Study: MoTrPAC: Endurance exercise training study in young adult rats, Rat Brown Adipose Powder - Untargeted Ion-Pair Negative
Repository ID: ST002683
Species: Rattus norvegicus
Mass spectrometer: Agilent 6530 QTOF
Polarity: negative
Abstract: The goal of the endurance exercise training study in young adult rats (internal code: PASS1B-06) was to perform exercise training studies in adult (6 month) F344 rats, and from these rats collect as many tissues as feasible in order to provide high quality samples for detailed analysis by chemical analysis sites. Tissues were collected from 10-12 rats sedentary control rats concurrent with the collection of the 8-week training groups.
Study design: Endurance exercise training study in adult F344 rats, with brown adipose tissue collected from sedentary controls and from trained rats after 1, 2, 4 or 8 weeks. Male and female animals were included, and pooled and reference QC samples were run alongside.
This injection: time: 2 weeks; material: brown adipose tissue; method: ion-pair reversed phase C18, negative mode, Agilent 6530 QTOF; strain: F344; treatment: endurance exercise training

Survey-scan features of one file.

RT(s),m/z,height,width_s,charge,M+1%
396,779.080,7.9e3,5,1,24
396,190.973,7.1e3,8,-,-
396,839.014,5.7e3,7,1,43
396,829.064,5.3e3,6,-,-
396,1099.042,5.0e3,7,-,-
396,936.990,4.9e3,8,1,43
396,598.992,4.7e3,7,-,-
396,845.029,4.6e3,7,-,-
396,915.006,4.4e3,6,-,-
396,654.978,4.4e3,9,-,-
396,524.069,4.2e3,6,-,-
396,1181.043,3.5e3,7,-,-
396,958.973,3.1e3,10,-,-
396,927.039,3.0e3,5,-,-
396,964.989,2.6e3,8,-,-
396,1121.027,2.5e3,6,1,58
396,1197.016,2.5e3,7,-,-
396,454.968,2.3e3,10,-,-
396,1111.072,2.3e3,5,-,-
397,943.004,8.4e3,7,1,27
397,543.097,7.2e3,6,-,-
397,59.015,6.3e3,15,-,-
397,283.066,4.9e3,8,-,-
397,501.061,4.5e3,5,-,-
397,761.089,4.4e3,5,-,-
397,583.062,3.8e3,5,-,-
397,599.029,3.5e3,5,-,-
397,881.030,3.4e3,6,-,-
397,899.027,3.4e3,4,-,-
397,364.967,3.0e3,8,-,-
397,1040.983,3.0e3,8,-,-
397,949.016,2.9e3,6,-,-
397,676.960,2.8e3,9,-,-
397,597.108,2.5e3,4,-,-
397,883.024,2.3e3,5,-,-
397,682.976,2.0e3,10,-,-
398,361.072,8.8e3,6,-,-
398,285.086,8.7e3,6,-,-
398,767.107,5.1e3,5,-,-
398,476.958,4.7e3,11,-,-
398,300.039,4.7e3,13,-,-
398,758.969,4.3e3,8,-,-
398,379.042,3.4e3,7,-,-
398,645.025,3.4e3,8,-,-
398,400.968,3.2e3,11,-,-
398,605.050,3.2e3,5,-,-
398,391.083,3.0e3,5,-,-
398,774.936,3.0e3,10,-,-
398,429.155,2.9e3,4,-,-
398,780.953,2.9e3,9,-,-
398,705.148,2.6e3,4,-,-
398,301.055,2.6e3,5,-,-
398,460.982,2.5e3,10,-,-
398,1018.997,2.4e3,10,-,-
398,287.079,2.2e3,5,-,-
398,1056.949,2.2e3,8,-,-
399,249.055,9.1e3,6,-,-
399,438.994,7.4e3,11,-,-
399,130.945,6.8e3,13,-,-
399,299.006,6.8e3,15,-,-
399,141.017,6.0e3,12,-,-
399,423.024,5.5e3,6,-,-
399,443.074,5.3e3,5,-,-
399,271.037,4.9e3,4,-,-
399,398.981,4.3e3,12,-,-
399,520.998,4.3e3,10,-,-
399,315.096,4.3e3,4,-,-
399,445.009,3.8e3,10,-,-
399,561.078,3.2e3,5,-,-
399,346.296,3.2e3,17,-,-
399,196.895,3.1e3,7,-,-
399,363.067,2.9e3,6,-,-
399,282.957,2.8e3,4,-,-
399,374.961,2.6e3,10,-,-
399,367.090,2.3e3,4,-,-
399,507.075,2.2e3,7,-,-
399,115.921,2.2e3,10,-,-
399,603.006,2.1e3,12,-,-
399,600.991,2.0e3,6,-,-
400,417.011,5.7e3,10,-,-
400,324.086,4.7e3,5,-,-
400,374.990,4.4e3,12,-,-
400,385.051,4.0e3,4,-,-
400,132.924,3.0e3,16,-,-
400,461.047,2.8e3,10,-,-
400,611.144,2.6e3,18,-,-
400,100.934,2.6e3,5,-,-
400,514.981,2.4e3,10,-,-
401,421.069,8.6e3,4,-,-
401,350.978,8.1e3,5,-,-
401,550.993,8.0e3,3,-,-
401,995.057,7.1e3,3,-,-
401,283.020,5.7e3,3,-,-
401,290.966,5.3e3,6,-,-
401,397.080,4.2e3,3,-,-
401,923.008,4.1e3,4,-,-
401,274.992,3.7e3,11,-,-
401,468.993,3.2e3,4,-,-
401,432.984,3.0e3,4,-,-
401,437.056,2.8e3,7,-,-
401,585.058,2.0e3,5,-,-
402,253.050,9.8e3,6,-,-
402,973.076,7.7e3,4,-,-
402,647.013,7.1e3,7,-,-
402,641.000,6.9e3,7,-,-
402,328.996,6.1e3,10,-,-
402,1167.071,5.8e3,4,1,32
402,1013.020,5.7e3,6,-,-
402,529.004,5.5e3,4,-,-
402,834.995,5.1e3,5,-,-
402,1095.021,4.8e3,6,1,37
402,178.885,4.5e3,11,-,-
402,1101.038,3.9e3,4,-,-
402,901.025,3.7e3,6,-,-
402,662.980,3.4e3,6,-,-
402,401.023,3.3e3,7,-,-
402,841.011,3.1e3,12,-,-
402,1028.988,2.9e3,9,-,-
402,1104.989,2.9e3,8,-,-
402,478.947,2.6e3,10,-,-
402,488.967,2.6e3,7,-,-
402,1183.031,2.6e3,13,-,-
402,658.969,2.5e3,4,-,-
402,1161.051,2.2e3,5,-,-
403,286.947,8.7e3,9,-,-
403,268.978,7.3e3,11,-,-
403,813.012,7.1e3,6,1,16
403,1007.007,6.8e3,7,1,34
403,1073.037,5.6e3,5,1,25
403,592.935,4.0e3,8,-,-
403,723.008,3.4e3,5,-,-
403,910.986,2.2e3,6,-,-
403,668.932,2.2e3,8,-,-
404,1157.036,9.9e3,5,1,29
404,1185.034,8.1e3,7,1,34
404,603.049,6.0e3,6,-,-
404,1002.998,5.2e3,5,-,-
404,467.901,3.8e3,7,-,-
404,367.007,3.5e3,9,-,-
404,469.901,3.5e3,6,-,-
404,560.079,3.0e3,7,-,-
404,1024.978,2.9e3,7,1,41
404,1004.999,2.9e3,7,-,-
404,306.893,2.2e3,7,-,-
404,636.925,2.1e3,6,-,-
405,1163.052,1.0e4,5,1,24
405,250.973,1.0e4,6,-,-
405,1083.985,6.3e3,6,1,35
405,470.900,6.0e3,7,-,-
405,1196.992,5.1e3,5,1,42
405,517.038,4.8e3,6,-,-
405,822.971,4.2e3,7,-,-
405,830.986,3.1e3,7,-,-
405,969.057,2.9e3,5,-,-
405,472.902,2.8e3,7,-,-
405,639.914,2.6e3,5,-,-
405,640.914,2.5e3,6,-,-
405,911.974,2.5e3,6,-,-
405,687.047,2.5e3,5,-,-
405,840.943,2.4e3,6,-,-
405,570.281,2.4e3,7,-,-
405,1105.976,2.3e3,5,-,-
405,466.901,2.3e3,6,-,-
405,152.997,2.1e3,7,-,-
406,634.992,7.7e3,8,-,-
406,1112.986,6.7e3,8,1,30
406,828.987,4.6e3,8,-,-
406,936.962,4.5e3,7,1,27
406,642.913,4.3e3,6,-,-
406,468.900,4.1e3,8,-,-
406,288.943,3.9e3,9,-,-
406,1188.983,3.8e3,6,-,-
406,1001.003,3.8e3,6,-,-
406,1130.957,3.4e3,7,1,35
406,1194.994,3.3e3,10,1,53
406,666.058,3.0e3,6,-,-
406,458.963,3.0e3,8,-,-
406,764.949,2.8e3,8,-,-
406,838.071,2.4e3,5,-,-
407,746.978,8.2e3,9,-,-
407,341.008,6.6e3,5,-,-
407,925.006,5.7e3,8,1,25
407,1016.964,4.5e3,17,-,-
407,380.976,3.9e3,8,-,-
407,1118.996,2.0e3,11,-,-
408,253.010,9.9e3,11,-,-
408,386.985,8.3e3,11,-,-
408,502.988,6.1e3,6,-,-
408,485.053,3.9e3,5,-,-
408,940.973,3.5e3,9,-,-
408,656.973,3.4e3,12,-,-
408,752.993,3.1e3,10,-,-
408,650.960,3.1e3,9,-,-
408,1022.976,2.9e3,18,-,-
408,1038.951,2.4e3,16,-,-
408,844.954,2.4e3,5,-,-
408,226.926,2.3e3,9,-,-
408,768.962,2.2e3,9,-,-
409,491.031,8.6e3,4,-,-
409,332.970,7.2e3,4,-,-
409,373.024,7.1e3,5,-,-
409,423.065,6.7e3,4,-,-
409,506.998,4.9e3,4,-,-
409,379.038,4.7e3,4,-,-
409,217.003,4.7e3,5,-,-
409,982.993,3.9e3,5,-,-
409,445.051,3.0e3,5,-,-
409,313.004,2.9e3,4,-,-
409,437.017,2.5e3,4,-,-
410,417.048,8.0e3,4,-,-
410,263.007,7.1e3,3,-,-
410,385.052,2.8e3,4,-,-
410,1032.071,2.6e3,8,-,-
411,536.006,3.0e3,10,-,-
412,454.016,5.7e3,8,-,-
413,288.020,8.9e3,5,1,21
413,1137.041,6.8e3,5,-,-
413,994.978,6.7e3,9,-,-
413,936.047,5.8e3,5,1,37
413,1114.061,5.5e3,4,1,49
413,1171.099,4.9e3,4,1,68
413,1159.606,4.9e3,4,-,-
413,904.986,4.7e3,5,-,-
413,533.925,4.7e3,5,-,-
413,177.006,4.2e3,5,-,-
413,1181.584,3.5e3,4,-,-
413,738.923,3.0e3,4,1,61
413,197.026,2.9e3,5,-,-
413,1103.575,2.7e3,4,1,85
413,146.023,2.5e3,4,-,-
413,153.043,2.3e3,5,-,-
413,996.984,2.2e3,8,-,-
413,901.983,2.0e3,5,-,-
414,979.860,1.1e4,5,-,-
414,1037.033,8.8e3,5,1,50
414,997.986,8.8e3,5,1,43
414,254.038,8.6e3,5,-,-
414,1152.005,8.5e3,5,-,-
414,942.075,8.4e3,4,1,38
414,895.029,7.2e3,5,-,-
414,128.015,6.9e3,5,-,-
414,665.969,4.3e3,5,-,-
414,159.982,3.8e3,5,-,-
414,831.002,3.6e3,6,-,-
414,740.922,3.5e3,4,-,-
414,1131.027,3.5e3,5,-,-
414,759.981,3.4e3,5,-,-
414,210.055,3.4e3,5,-,-
414,508.020,2.8e3,7,-,-
414,1170.976,2.7e3,5,-,-
414,1114.565,2.5e3,4,2,107
414,1190.568,2.5e3,4,-,-
414,737.925,2.5e3,4,-,-
414,805.015,2.4e3,5,-,-
414,1095.948,2.4e3,5,-,-
414,431.022,2.4e3,5,-,-
414,1096.093,2.3e3,6,-,-
415,567.019,8.9e3,7,-,-
415,981.020,8.6e3,7,1,59
415,1001.996,8.5e3,7,1,46
415,1062.013,8.2e3,5,1,40
415,498.023,7.6e3,5,1,25
415,190.989,6.8e3,5,-,-
415,754.980,6.5e3,5,-,-
415,986.032,6.0e3,7,1,51
415,363.934,5.8e3,5,-,-
415,748.966,5.7e3,5,1,34
415,1059.011,5.7e3,5,1,53
415,690.953,5.3e3,5,1,33
415,734.944,3.6e3,5,-,-
415,611.046,3.2e3,9,-,-
415,1019.966,3.2e3,5,-,-
415,1083.993,2.7e3,5,1,68
415,304.012,2.1e3,5,-,-
415,1175.978,2.0e3,4,-,-
415,129.001,2.0e3,5,-,-
416,338.012,9.7e3,5,-,-
416,390.992,8.4e3,4,-,-
416,1158.018,6.6e3,5,-,-
416,343.975,5.6e3,5,-,-
416,926.966,5.1e3,5,-,-
416,383.917,4.2e3,5,-,-
416,1077.980,4.0e3,5,1,43
416,1099.960,3.0e3,5,-,-
416,497.976,2.9e3,7,-,-
416,358.932,2.9e3,5,-,-
416,520.011,2.8e3,4,-,-
416,433.887,2.2e3,5,-,-
416,1021.962,2.2e3,5,-,-
416,630.017,2.1e3,5,-,-
416,337.977,2.1e3,5,-,-
419,259.022,7.7e3,13,-,-
419,538.021,4.9e3,5,-,-
419,255.984,3.5e3,11,-,-
419,304.980,3.2e3,7,-,-
419,431.035,2.4e3,12,-,-
419,378.977,2.3e3,11,-,-
419,411.062,2.1e3,8,-,-
420,78.960,7.7e3,10,-,-
420,372.961,4.0e3,10,-,-
420,390.932,3.1e3,11,-,-
421,290.960,4.6e3,9,-,-
421,268.975,4.0e3,12,-,-
421,296.973,3.3e3,8,-,-
421,536.094,2.5e3,10,-,-
421,472.936,2.3e3,8,-,-
421,1051.946,2.1e3,12,-,-
422,96.970,8.0e3,13,-,-
422,100.934,4.4e3,11,-,-
422,454.963,3.7e3,7,-,-
422,350.108,3.5e3,5,-,-
422,134.895,2.2e3,11,-,-
422,460.978,2.2e3,8,-,-
422,194.938,2.2e3,9,-,-
422,328.934,2.2e3,8,-,-
422,362.991,2.2e3,11,-,-
423,374.993,5.0e3,13,-,-
423,253.010,4.5e3,12,-,-
423,368.153,4.0e3,11,1,30
423,401.025,3.4e3,10,-,-
423,242.965,2.9e3,9,-,-
423,311.015,2.9e3,10,-,-
423,453.016,2.6e3,12,-,-
424,438.993,4.0e3,10,-,-
424,119.947,3.4e3,11,-,-
424,236.947,3.1e3,13,-,-
424,556.974,2.8e3,10,-,-
424,347.012,2.2e3,10,-,-
424,313.990,2.1e3,7,-,-
424,484.963,2.0e3,9,-,-
425,229.012,7.2e3,12,-,-
425,463.011,6.0e3,10,1,27
425,356.994,5.5e3,11,-,-
425,274.991,4.8e3,11,-,-
425,440.965,3.8e3,10,-,-
425,392.962,3.5e3,13,-,-
425,346.296,3.4e3,33,-,-
425,282.958,3.2e3,9,-,-
425,328.998,3.0e3,15,-,-
425,223.020,2.6e3,10,-,-
425,520.992,2.5e3,7,-,-
425,482.977,2.4e3,9,-,-
425,99.926,2.3e3,12,-,-
425,394.959,2.1e3,15,-,-
426,350.978,9.3e3,11,-,-
426,236.971,5.8e3,14,-,-
426,432.980,5.5e3,11,-,-
426,276.942,5.4e3,12,-,-
426,480.986,5.0e3,11,-,-
426,358.947,5.0e3,12,-,-
426,387.025,5.0e3,11,-,-
426,416.980,4.0e3,11,-,-
426,514.982,3.9e3,12,-,-
426,335.010,3.7e3,10,-,-
426,334.977,3.6e3,11,-,-
426,400.974,3.3e3,11,-,-
426,587.004,3.3e3,6,-,-
426,580.986,2.8e3,8,-,-
426,598.958,2.7e3,10,-,-
426,200.956,2.6e3,11,-,-
426,258.990,2.5e3,12,-,-
426,429.015,2.5e3,7,-,-
426,325.029,2.4e3,8,-,-
426,522.964,2.4e3,8,-,-
426,346.056,2.4e3,50,-,-
426,596.977,2.4e3,9,-,-
426,511.018,2.1e3,6,-,-
426,490.985,2.1e3,7,-,-
427,340.998,9.3e3,10,-,-
427,505.001,7.8e3,8,-,-
427,398.981,6.9e3,12,-,-
427,132.924,6.2e3,12,-,-
427,316.979,5.7e3,12,-,-
427,305.023,5.4e3,11,-,-
427,498.984,4.9e3,12,-,-
427,714.165,4.6e3,6,1,38
427,474.969,3.8e3,11,-,-
427,243.027,3.7e3,8,-,-
427,115.921,3.6e3,12,-,-
427,143.991,3.5e3,11,-,-
427,456.995,3.2e3,10,-,-
427,516.958,3.2e3,12,-,-
427,131.944,3.1e3,13,-,-
427,469.029,2.6e3,9,-,-
427,117.929,2.2e3,11,-,-
427,518.946,2.1e3,9,-,-
428,219.978,3.4e3,11,-,-
428,318.972,3.3e3,14,-,-
429,856.097,6.4e3,3,1,27
429,319.044,3.6e3,12,-,-
429,1086.136,3.6e3,12,1,62
429,328.938,2.8e3,9,-,-
430,922.131,1.1e4,10,1,31
430,892.121,1.0e4,7,1,25
430,698.079,9.1e3,10,-,-
430,774.100,5.4e3,9,-,-
430,673.093,4.5e3,9,2,54
430,178.019,4.4e3,5,-,-
430,969.185,4.0e3,10,1,52
430,700.075,3.9e3,9,-,-
